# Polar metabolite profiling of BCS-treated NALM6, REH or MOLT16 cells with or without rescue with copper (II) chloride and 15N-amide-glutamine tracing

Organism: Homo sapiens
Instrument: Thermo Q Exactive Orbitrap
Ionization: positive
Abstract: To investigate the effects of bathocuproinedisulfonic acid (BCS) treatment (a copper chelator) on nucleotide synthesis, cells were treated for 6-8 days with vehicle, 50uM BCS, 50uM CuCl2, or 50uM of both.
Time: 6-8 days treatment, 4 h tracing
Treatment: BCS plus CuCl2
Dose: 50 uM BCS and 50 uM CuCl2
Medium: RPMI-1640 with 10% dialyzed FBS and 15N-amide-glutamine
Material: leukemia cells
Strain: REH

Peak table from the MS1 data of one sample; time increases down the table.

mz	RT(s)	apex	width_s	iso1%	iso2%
459.974	337	1.1e5	55	-	-
124.082	340	2.0e5	12	-	-
127.050	340	1.9e5	29	-	-
403.004	340	1.1e5	13	-	-
286.055	340	7.8e4	9	-	-
353.115	342	7.2e5	9	16	-
398.975	342	3.5e5	9	-	-
667.009	342	1.7e5	12	-	-
286.103	342	9.0e4	12	-	-
129.056	343	7.8e5	26	-	-
431.092	343	6.4e5	13	-	-
124.082	343	2.9e5	29	-	-
140.034	343	1.7e5	26	-	-
304.065	343	1.4e5	35	-	-
246.060	343	1.3e5	6	-	-
197.056	343	1.2e5	20	-	-
145.986	343	1.2e5	26	-	-
454.054	343	1.2e5	9	-	-
199.984	343	1.2e5	13	-	-
114.045	343	1.2e5	17	-	-
242.066	343	1.1e5	32	-	-
332.097	343	1.1e5	9	-	-
481.048	344	6.9e5	23	22	-
245.076	344	5.0e5	13	-	-
697.016	344	2.2e5	15	-	-
413.021	344	1.2e5	55	-	-
229.081	344	1.0e5	61	-	-
128.059	344	9.2e4	16	-	-
200.056	344	8.4e4	22	-	-
455.032	346	8.1e5	9	15	-
184.006	346	7.7e5	12	-	-
179.082	346	7.4e5	12	-	-
211.054	346	4.9e5	30	-	-
209.056	346	3.8e5	10	-	-
124.092	346	3.8e5	19	-	-
243.043	346	3.6e5	10	-	-
200.002	346	3.6e5	13	-	-
211.071	346	3.4e5	39	-	-
225.033	346	3.2e5	9	-	-
316.040	346	3.2e5	28	-	-
212.038	346	2.9e5	17	-	-
165.996	346	2.2e5	17	-	-
266.059	346	2.1e5	16	-	-
459.027	346	2.0e5	19	-	-
202.017	346	2.0e5	13	-	-
101.035	346	2.0e5	10	-	-
193.061	346	1.7e5	9	-	-
108.045	346	1.7e5	44	-	-
140.017	346	1.6e5	17	-	-
456.015	346	1.3e5	10	-	-
156.012	346	1.3e5	12	-	-
169.019	346	1.3e5	12	-	-
439.037	346	1.2e5	16	-	-
306.081	346	1.0e5	19	-	-
250.064	346	9.9e4	10	-	-
150.001	346	9.0e4	36	-	-
152.017	346	8.7e4	13	-	-
181.061	346	8.6e4	19	-	-
167.045	346	8.3e4	16	-	-
399.102	346	8.3e4	15	-	-
253.027	346	7.8e4	10	-	-
331.112	346	6.9e4	19	-	-
120.056	346	6.7e4	12	-	-
283.037	347	6.9e5	55	-	-
136.039	347	2.7e5	105	-	-
526.022	347	1.6e5	19	-	-
269.076	347	1.3e5	36	-	-
296.096	347	1.3e5	47	-	-
133.099	347	1.2e5	23	-	-
152.034	347	1.2e5	58	-	-
286.091	347	1.1e5	54	-	-
285.107	347	1.1e5	48	-	-
217.097	347	1.1e5	16	-	-
679.005	347	9.8e4	9	-	-
185.056	347	9.7e4	12	-	-
233.914	347	7.7e4	7	-	-
312.114	347	7.4e4	16	-	-
285.072	349	8.3e5	30	-	-
245.065	349	6.4e5	35	-	-
226.017	349	1.6e5	22	-	-
432.095	349	1.3e5	10	-	-
123.092	349	1.1e5	65	-	-
261.060	349	9.3e4	10	-	-
244.081	349	9.0e4	35	-	-
252.097	349	6.9e4	12	-	-
96.044	349	6.8e4	16	-	-
264.079	350	1.9e5	31	-	-
124.124	352	1.8e5	26	-	-
102.091	352	8.8e4	33	-	-
138.116	353	4.9e5	23	-	-
162.076	353	3.7e5	29	-	-
535.092	353	1.3e5	46	-	-
199.145	353	1.2e5	140	-	-
91.107	353	9.4e4	17	-	-
279.091	353	9.0e4	76	-	-
168.090	353	8.5e4	19	-	-
175.090	353	7.3e4	9	-	-
99.079	355	8.0e5	17	-	-
231.097	355	7.6e5	45	-	-
149.082	355	6.6e5	26	-	-
167.093	355	6.2e5	31	-	-
178.109	355	5.1e5	39	-	-
161.082	355	2.8e5	38	-	-
111.067	355	2.1e5	26	-	-
72.068	355	1.9e5	19	-	-
97.064	355	1.7e5	22	-	-
99.068	355	1.3e5	42	-	-
144.113	355	1.2e5	51	-	-
111.079	355	1.1e5	19	-	-
218.139	355	8.1e4	15	-	-
97.076	356	8.5e5	9	-	-
136.087	356	8.1e5	9	-	-
99.055	356	7.4e5	19	-	-
154.098	356	7.0e5	10	-	-
156.077	356	6.8e5	12	-	-
110.071	356	6.5e5	10	-	-
138.103	356	6.5e5	23	-	-
155.093	356	6.4e5	10	-	-
126.066	356	6.1e5	12	-	-
165.114	356	6.1e5	23	-	-
111.092	356	6.0e5	23	-	-
153.077	356	5.9e5	38	-	-
138.066	356	5.8e5	22	-	-
73.076	356	5.7e5	6	-	-
113.071	356	5.7e5	28	-	-
170.093	356	5.1e5	7	-	-
152.082	356	5.0e5	10	-	-
139.098	356	4.8e5	26	-	-
181.109	356	4.5e5	10	-	-
128.082	356	4.3e5	12	-	-
165.077	356	4.2e5	16	-	-
130.098	356	4.2e5	12	-	-
150.103	356	4.1e5	10	-	-
142.098	356	3.9e5	32	-	-
127.087	356	3.9e5	10	-	-
166.098	356	3.9e5	29	-	-
169.109	356	3.8e5	10	-	-
193.109	356	3.7e5	6	-	-
183.088	356	3.3e5	15	-	-
115.087	356	3.3e5	10	-	-
117.066	356	3.2e5	20	-	-
112.051	356	3.2e5	16	-	-
197.104	356	3.1e5	20	-	-
190.109	356	3.1e5	26	-	-
175.098	356	3.0e5	7	-	-
164.092	356	2.9e5	22	-	-
130.061	356	2.9e5	48	-	-
192.125	356	2.9e5	22	-	-
134.071	356	2.8e5	9	-	-
144.077	356	2.8e5	16	-	-
123.067	356	2.8e5	10	-	-
286.065	356	2.7e5	33	-	-
195.088	356	2.7e5	9	-	-
148.087	356	2.7e5	10	-	-
209.103	356	2.7e5	10	-	-
139.087	356	2.7e5	9	-	-
142.061	356	2.7e5	10	-	-
176.093	356	2.7e5	10	-	-
114.066	356	2.6e5	39	-	-
141.077	356	2.6e5	10	-	-
95.060	356	2.6e5	30	-	-
102.066	356	2.6e5	9	-	-
168.077	356	2.5e5	9	-	-
295.048	356	2.5e5	7	-	-
158.118	356	2.5e5	44	-	-
194.104	356	2.5e5	9	-	-
208.119	356	2.3e5	10	-	-
164.082	356	2.3e5	13	-	-
99.092	356	2.3e5	12	-	-
168.113	356	2.2e5	12	-	-
86.060	356	2.2e5	60	-	-
206.103	356	2.2e5	17	-	-
158.093	356	2.2e5	12	-	-
167.129	356	2.2e5	33	-	-
191.093	356	2.1e5	10	-	-
84.056	356	2.1e5	22	-	-
232.119	356	2.1e5	9	-	-
177.114	356	2.0e5	29	-	-
183.124	356	2.0e5	19	-	-
150.067	356	2.0e5	9	-	-
154.061	356	1.9e5	16	-	-
300.063	356	1.8e5	32	-	-
205.108	356	1.8e5	20	-	-
275.123	356	1.8e5	65	-	-
115.050	356	1.7e5	51	-	-
156.113	356	1.7e5	10	-	-
177.077	356	1.7e5	12	-	-
185.104	356	1.7e5	29	-	-
178.098	356	1.7e5	13	-	-
114.103	356	1.6e5	41	-	-
186.088	356	1.6e5	20	-	-
155.129	356	1.6e5	22	-	-
171.088	356	1.6e5	15	-	-
194.140	356	1.6e5	25	-	-
321.064	356	1.6e5	9	-	-
270.053	356	1.6e5	49	-	-
217.119	356	1.6e5	23	-	-
179.129	356	1.5e5	25	-	-
181.072	356	1.5e5	15	-	-
152.118	356	1.5e5	31	-	-
